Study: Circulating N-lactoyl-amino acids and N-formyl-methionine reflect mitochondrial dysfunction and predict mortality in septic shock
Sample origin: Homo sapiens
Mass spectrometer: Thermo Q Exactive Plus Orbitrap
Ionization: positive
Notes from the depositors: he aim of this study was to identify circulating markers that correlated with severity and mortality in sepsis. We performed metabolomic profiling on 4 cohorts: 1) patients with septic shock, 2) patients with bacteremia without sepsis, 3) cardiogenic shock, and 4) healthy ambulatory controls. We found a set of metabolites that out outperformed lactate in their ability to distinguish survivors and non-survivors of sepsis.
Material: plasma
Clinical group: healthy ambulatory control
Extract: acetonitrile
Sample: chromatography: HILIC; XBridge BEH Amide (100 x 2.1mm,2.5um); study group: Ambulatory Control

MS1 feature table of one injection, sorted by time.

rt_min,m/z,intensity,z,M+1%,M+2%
5.46,711.006,2.4e5,-,-,-
5.46,234.901,2.2e5,-,-,-
5.46,214.084,2.1e5,-,-,-
5.46,572.740,1.9e5,-,-,-
5.46,263.002,1.8e5,-,-,-
5.46,624.748,1.8e5,-,-,-
5.46,510.740,1.6e5,-,-,-
5.46,526.772,1.6e5,-,-,-
5.46,454.832,1.4e5,-,-,-
5.46,514.872,1.3e5,-,-,-
5.46,358.813,1.2e5,-,-,-
5.46,534.804,1.0e5,-,-,-
5.46,650.785,7.9e4,-,-,-
5.46,139.914,7.3e4,-,-,-
5.48,112.896,8.5e5,-,-,-
5.48,532.844,8.3e5,1,13,-
5.48,434.867,7.7e5,-,-,-
5.48,822.779,6.9e5,-,-,-
5.48,862.714,6.7e5,-,-,-
5.48,414.897,6.3e5,-,-,-
5.48,220.901,6.0e5,-,-,-
5.48,630.823,5.9e5,-,-,-
5.48,194.905,5.5e5,-,-,-
5.48,824.777,5.4e5,-,-,-
5.48,864.712,5.2e5,-,-,-
5.48,630.802,5.1e5,-,-,-
5.48,960.691,4.9e5,-,-,-
5.48,276.850,4.9e5,-,-,-
5.48,630.781,4.9e5,-,-,-
5.48,232.925,4.8e5,-,-,-
5.48,584.814,4.6e5,-,-,-
5.48,270.881,4.5e5,-,-,-
5.48,668.736,4.1e5,-,-,-
5.48,336.872,3.9e5,-,-,-
5.48,488.835,3.8e5,-,-,-
5.48,388.860,3.8e5,-,-,-
5.48,376.825,3.7e5,-,-,-
5.48,804.672,3.7e5,-,-,-
5.48,962.689,3.4e5,-,-,-
5.48,294.879,3.4e5,-,-,-
5.48,608.717,3.2e5,-,-,-
5.48,474.783,3.1e5,-,-,-
5.48,586.812,3.0e5,-,-,-
5.48,920.755,3.0e5,-,-,-
5.48,308.850,2.8e5,-,-,-
5.48,632.782,2.6e5,-,-,-
5.48,185.939,2.5e5,-,-,-
5.48,728.800,2.5e5,-,-,-
5.48,474.802,2.4e5,-,-,-
5.48,617.771,2.4e5,1,55,-
5.48,706.694,2.3e5,-,-,-
5.48,114.893,2.3e5,-,-,-
5.48,256.982,2.2e5,-,-,-
5.48,124.923,2.2e5,-,-,-
5.48,572.760,2.1e5,-,-,-
5.48,785.701,2.0e5,-,-,-
5.48,716.747,2.0e5,-,-,-
5.48,140.942,1.9e5,-,-,-
5.48,432.851,1.9e5,-,-,-
5.48,670.738,1.9e5,-,-,-
5.48,267.111,1.8e5,-,-,-
5.48,514.833,1.8e5,-,-,-
5.48,736.713,1.8e5,-,-,-
5.48,79.990,1.8e5,-,-,-
5.48,416.895,1.8e5,-,-,-
5.48,610.716,1.7e5,-,-,-
5.48,670.716,1.6e5,-,-,-
5.48,735.715,1.5e5,-,-,-
5.48,83.222,1.4e5,-,-,-
5.48,902.647,1.4e5,-,-,-
5.48,708.692,1.4e5,-,-,-
5.48,687.725,1.4e5,-,-,-
5.48,670.759,1.3e5,-,-,-
5.48,416.855,1.3e5,-,-,-
5.48,315.879,1.2e5,-,-,-
5.48,310.847,1.2e5,-,-,-
5.48,572.780,1.2e5,-,-,-
5.48,276.868,1.2e5,-,-,-
5.48,434.849,1.1e5,-,-,-
5.48,182.888,8.6e4,-,-,-
5.50,664.981,8.4e5,1,26,40
5.50,138.919,6.8e5,-,-,-
5.50,762.957,5.1e5,-,-,-
5.50,109.917,3.2e5,-,-,-
5.50,320.876,2.5e5,-,-,-
5.50,94.932,2.1e5,-,-,-
5.50,110.027,2.1e5,-,-,-
5.50,230.079,1.8e5,-,-,-
5.50,236.903,1.5e5,-,-,-
5.50,86.909,1.5e5,-,-,-
5.50,265.035,1.2e5,-,-,-
5.50,612.808,1.1e5,-,-,-
5.52,132.066,7.2e5,-,-,-
5.52,401.856,6.8e5,-,-,-
5.52,84.911,4.2e5,-,-,-
5.52,692.897,4.0e5,-,-,-
5.52,756.838,4.0e5,-,-,-
5.52,366.911,3.3e5,-,-,-
5.52,591.909,3.2e5,-,-,-
5.52,753.828,3.1e5,-,-,-
5.52,172.973,3.0e5,-,-,-
5.52,207.977,2.8e5,-,-,-
5.52,504.841,2.5e5,-,-,-
5.52,138.933,2.4e5,-,-,-
5.52,488.924,2.1e5,-,-,-
5.52,662.861,1.9e5,-,-,-
5.52,348.957,1.9e5,-,-,-
5.52,662.816,1.7e5,-,-,-
5.52,363.900,1.7e5,-,-,-
5.52,755.828,1.7e5,-,-,-
5.52,515.864,1.6e5,-,-,-
5.52,166.951,1.5e5,-,-,-
5.52,406.845,1.5e5,-,-,-
5.52,222.899,1.3e5,-,-,-
5.52,123.920,1.3e5,-,-,-
5.52,501.831,1.1e5,-,-,-
5.52,178.865,1.0e5,-,-,-
5.52,634.784,1.0e5,-,-,-
5.52,504.822,8.8e4,-,-,-
5.52,121.916,7.9e4,-,-,-
5.54,687.887,9.6e5,-,-,-
5.54,319.910,8.9e5,-,-,-
5.54,404.866,8.8e5,-,-,-
5.54,690.898,8.5e5,-,-,-
5.54,224.943,8.5e5,-,-,-
5.54,589.911,7.9e5,-,-,-
5.54,592.921,6.1e5,-,-,-
5.54,221.933,5.7e5,-,-,-
5.54,491.934,5.7e5,-,-,-
5.54,502.842,5.6e5,-,-,-
5.54,292.970,5.6e5,-,-,-
5.54,390.947,5.1e5,-,-,-
5.54,77.927,5.1e5,-,-,-
5.54,395.955,4.8e5,-,-,-
5.54,689.888,4.5e5,-,-,-
5.54,494.944,4.5e5,-,-,-
5.54,306.889,4.1e5,-,-,-
5.54,324.918,3.8e5,-,-,-
5.54,121.923,3.7e5,-,-,-
5.54,136.993,3.7e5,-,-,-
5.54,297.978,3.6e5,-,-,-
5.54,406.864,3.4e5,-,-,-
5.54,398.965,3.4e5,-,-,-
5.54,684.878,3.2e5,-,-,-
5.54,300.988,3.0e5,-,-,-
5.54,796.775,3.0e5,-,-,-
5.54,698.796,3.0e5,-,-,-
5.54,499.832,2.9e5,-,-,-
5.54,594.919,2.7e5,-,-,-
5.54,600.819,2.7e5,-,-,-
5.54,321.908,2.5e5,-,-,-
5.54,518.874,2.5e5,-,-,-
5.54,368.927,2.3e5,-,-,-
5.54,695.785,2.3e5,-,-,-
5.54,136.964,2.3e5,-,-,-
5.54,410.048,2.2e5,-,-,-
5.54,420.897,2.2e5,-,-,-
5.54,854.816,2.1e5,-,-,-
5.54,403.853,2.1e5,-,-,-
5.54,362.855,2.1e5,-,-,-
5.54,562.863,2.1e5,-,-,-
5.54,785.864,2.0e5,-,-,-
5.54,98.926,2.0e5,-,-,-
5.54,303.879,2.0e5,-,-,-
5.54,365.917,1.9e5,-,-,-
5.54,586.901,1.9e5,-,-,-
5.54,597.810,1.7e5,-,-,-
5.54,464.887,1.7e5,-,-,-
5.54,564.881,1.6e5,-,-,-
5.54,226.941,1.6e5,-,-,-
5.54,196.060,1.6e5,-,-,-
5.54,354.957,1.5e5,-,-,-
5.54,223.931,1.4e5,-,-,-
5.54,616.851,1.3e5,-,-,-
5.54,559.853,1.3e5,-,-,-
5.54,629.805,1.3e5,-,-,-
5.54,270.950,1.2e5,-,-,-
5.54,564.861,1.2e5,-,-,-
5.54,856.812,1.2e5,-,-,-
5.54,461.877,1.1e5,-,-,-
5.54,308.887,9.4e4,-,-,-
5.54,520.872,9.1e4,-,-,-
5.56,234.908,5.7e5,-,-,-
5.56,176.869,5.1e5,-,-,-
5.56,620.956,5.1e5,-,-,-
5.56,524.976,3.5e5,-,-,-
5.56,478.951,3.1e5,-,-,-
5.56,718.933,2.8e5,-,-,-
5.56,622.953,2.3e5,-,-,-
5.56,390.858,1.3e5,-,-,-
5.56,403.834,9.3e4,-,-,-
5.56,72.081,9.3e4,-,-,-
5.58,343.981,6.9e5,-,-,-
5.58,308.984,5.9e5,-,-,-
5.58,380.975,5.8e5,-,-,-
5.58,208.048,5.6e5,-,-,-
5.58,305.063,4.4e5,-,-,-
5.58,213.005,4.4e5,-,-,-
5.58,343.019,4.2e5,-,-,-
5.58,284.134,3.3e5,-,-,-
5.58,155.041,3.1e5,-,-,-
5.58,209.987,2.7e5,-,-,-
5.58,136.888,2.6e5,-,-,-
5.58,305.965,2.1e5,-,-,-
5.58,441.958,2.1e5,-,-,-
5.58,172.031,1.6e5,-,-,-
5.60,339.138,5.1e5,-,-,-
5.60,766.712,1.8e5,-,-,-
5.60,414.762,1.5e5,-,-,-
5.60,140.918,1.3e5,-,-,-
5.60,241.095,1.1e5,-,-,-
5.60,96.934,8.4e4,-,-,-
5.62,298.045,9.1e5,-,-,-
5.62,405.078,7.4e5,-,-,-
5.62,396.022,5.0e5,-,-,-
5.62,116.030,2.8e5,-,-,-
5.62,632.760,2.0e5,-,-,-
5.64,232.842,8.8e5,-,-,-
5.64,118.061,5.9e5,-,-,-
5.64,178.951,4.8e5,-,-,-
5.64,412.764,4.1e5,-,-,-
5.64,210.122,3.9e5,-,-,-
5.64,74.060,3.5e5,-,-,-
5.64,201.065,2.0e5,-,-,-
5.64,370.753,1.7e5,-,-,-
5.64,572.740,1.7e5,-,-,-
5.64,514.699,1.4e5,-,-,-
5.64,416.741,1.4e5,-,-,-
5.64,130.086,8.9e4,-,-,-
5.64,294.094,8.8e4,-,-,-
5.64,452.699,7.7e4,-,-,-
5.64,136.062,4.8e4,-,-,-
5.66,361.173,9.5e5,-,-,-
5.66,276.831,6.3e5,-,-,-
5.66,175.108,5.0e5,-,-,-
5.66,376.787,5.0e5,-,-,-
5.66,316.785,4.0e5,-,-,-
5.66,197.975,3.3e5,-,-,-
5.66,213.063,2.6e5,-,-,-
5.66,414.743,2.5e5,-,-,-
5.66,234.840,2.4e5,-,-,-
5.66,476.743,2.3e5,-,-,-
5.66,293.954,2.2e5,-,-,-
5.66,378.785,1.8e5,-,-,-
5.66,576.699,1.8e5,-,-,-
5.66,251.019,1.4e5,-,-,-
5.66,638.699,1.3e5,-,-,-
5.66,338.832,1.1e5,-,-,-
5.66,391.283,9.3e4,-,-,-
5.66,128.070,7.9e4,-,-,-
5.66,146.081,7.2e4,-,-,-
5.68,74.060,8.7e5,-,-,-
5.68,163.110,8.2e5,-,-,-
5.68,355.011,5.8e5,-,-,-
5.68,102.091,5.6e5,-,-,-
5.68,233.933,5.1e5,-,-,-
5.68,246.237,4.1e5,-,-,-
5.68,478.741,1.2e5,-,-,-
5.68,86.096,1.1e5,-,-,-
5.68,111.055,9.6e4,-,-,-
5.70,83.060,8.3e5,-,-,-
5.70,111.148,4.1e5,-,-,-
5.70,103.039,3.8e5,-,-,-
5.70,216.868,1.8e5,-,-,-
5.70,178.086,1.7e5,-,-,-
5.70,85.028,1.6e5,-,-,-
5.70,91.054,1.1e5,-,-,-
5.70,132.102,1.0e5,-,-,-
5.72,162.899,8.8e5,-,-,-
5.72,189.003,7.7e5,-,-,-
5.72,339.038,5.1e5,-,-,-
5.72,220.941,4.8e5,-,-,-
5.72,144.102,4.2e5,-,-,-
5.73,78.046,7.4e5,-,-,-
5.73,246.032,5.9e5,-,-,-
5.73,98.058,5.6e5,-,-,-
5.73,282.071,5.5e5,-,-,-
5.73,122.964,5.4e5,-,-,-
5.73,76.039,5.1e5,-,-,-
5.73,137.984,4.7e5,-,-,-
5.73,357.156,4.6e5,-,-,-
5.73,135.977,4.5e5,-,-,-
5.73,464.952,4.1e5,-,-,-
5.73,274.910,3.7e5,-,-,-
5.73,270.956,2.5e5,-,-,-
5.73,361.019,2.5e5,-,-,-
5.73,244.960,2.3e5,-,-,-
5.75,472.939,9.2e5,-,-,-
5.75,391.980,8.4e5,-,-,-
5.75,257.143,8.2e5,-,-,-
5.75,554.942,7.9e5,-,-,-
5.75,328.035,6.3e5,-,-,-
5.75,291.127,6.3e5,-,-,-
5.75,337.035,5.1e5,-,-,-
5.75,546.955,5.0e5,-,-,-
5.75,719.990,4.6e5,-,-,-
5.75,299.983,4.1e5,-,-,-
5.75,301.990,3.9e5,-,-,-
5.75,800.951,3.6e5,-,-,-
5.75,348.100,3.5e5,-,-,-
5.75,450.977,3.3e5,-,-,-
5.75,628.957,3.1e5,-,-,-
5.75,799.989,3.0e5,-,-,-
5.75,964.956,1.5e5,-,-,-
5.77,202.006,8.9e5,-,-,-
5.77,612.021,8.5e5,-,-,-
5.77,694.987,7.4e5,1,31,-
5.77,575.976,7.4e5,-,-,-
5.77,555.986,7.0e5,-,-,-
5.77,473.983,6.8e5,-,-,-
5.77,696.030,6.7e5,-,-,-
5.77,778.032,6.3e5,-,-,-
5.77,389.973,6.2e5,-,-,-
5.77,637.988,6.1e5,-,-,-
5.77,553.979,6.0e5,-,-,-
5.77,694.024,5.9e5,-,-,-
5.77,650.995,4.5e5,-,-,-
5.77,471.976,4.5e5,-,-,-
5.77,776.027,4.3e5,-,-,-
5.77,710.961,4.2e5,-,-,-
5.77,776.989,4.2e5,-,-,-
5.77,576.498,4.1e5,-,-,-
5.77,635.982,3.8e5,-,-,-
5.77,505.954,3.3e5,-,-,-
5.77,298.025,3.2e5,-,-,-
5.77,244.954,3.1e5,-,-,-
5.77,588.478,2.8e5,-,-,-
5.77,681.940,2.8e5,-,-,-
5.77,717.985,2.5e5,-,-,-
5.77,739.981,2.3e5,-,-,-
5.77,171.149,1.6e5,-,-,-
5.79,418.988,9.4e5,-,-,-
5.79,350.979,9.2e5,-,-,-
5.79,75.444,7.7e5,-,-,-
5.79,432.973,7.2e5,-,-,-
5.79,500.991,6.8e5,-,-,-
5.79,855.502,5.4e5,-,-,-
5.79,698.980,4.4e5,-,-,-
5.79,679.514,4.4e5,-,-,-
5.79,616.977,4.2e5,-,-,-
5.79,669.959,3.8e5,-,-,-
5.79,301.035,3.4e5,-,-,-
5.79,587.956,3.3e5,-,-,-
5.79,547.477,3.0e5,-,-,-
5.79,87.218,2.8e5,-,-,-
5.79,658.501,2.7e5,-,-,-
5.79,990.487,2.5e5,-,-,-
5.79,763.943,2.2e5,-,-,-
5.79,80.948,2.0e5,-,-,-
5.81,720.016,9.5e5,2,51,-
5.81,622.976,6.6e5,-,-,-
5.81,896.002,6.6e5,-,-,-
5.81,527.990,6.3e5,-,-,-
5.81,657.979,5.3e5,-,-,-
5.81,884.022,4.8e5,-,-,-
5.81,867.481,4.7e5,-,-,-
5.81,104.958,4.6e5,-,-,-
5.81,989.984,4.5e5,-,-,-
5.81,761.517,4.4e5,-,-,-
5.81,104.980,4.1e5,-,-,-
5.81,792.963,3.6e5,-,-,-
5.81,804.944,2.6e5,-,-,-
5.81,770.962,1.7e5,-,-,-
5.81,102.778,1.2e5,-,-,-
5.83,732.496,8.4e5,-,-,-
5.83,90.977,8.2e5,-,-,-
5.83,785.478,8.2e5,-,-,-
5.83,802.019,7.5e5,-,-,-
5.83,773.499,7.2e5,-,-,-
5.83,814.499,6.9e5,-,-,-
5.83,960.963,6.8e5,2,60,-
5.83,638.011,6.0e5,-,-,-
5.83,826.480,5.9e5,-,-,-
5.83,105.004,5.4e5,-,-,-
5.83,949.484,4.9e5,2,135,-
5.83,937.003,4.5e5,2,66,-
5.83,84.556,4.5e5,-,-,-
5.83,78.106,4.5e5,-,-,-
5.83,908.482,4.3e5,-,-,-
5.83,664.997,3.7e5,-,-,-
5.83,868.987,3.0e5,-,-,-
5.83,606.955,2.6e5,-,-,-
5.83,747.000,2.5e5,-,-,-
5.83,532.980,2.4e5,-,-,-
5.83,745.622,2.2e5,-,-,-
5.83,87.749,2.0e5,-,-,-
5.83,72.220,1.7e5,-,-,-
5.85,907.982,8.6e5,-,-,-
5.85,703.475,7.6e5,-,-,-
5.85,896.502,3.5e5,-,-,-
5.85,751.963,2.4e5,-,-,-
5.85,184.979,2.3e5,-,-,-
5.85,978.505,2.0e5,-,-,-
5.85,391.997,1.7e5,-,-,-
5.85,642.984,1.6e5,-,-,-
5.87,269.022,5.2e5,-,-,-
5.87,251.137,5.0e5,-,-,-
5.87,269.145,4.8e5,-,-,-
5.87,978.002,4.6e5,-,-,-
5.87,187.010,2.8e5,-,-,-
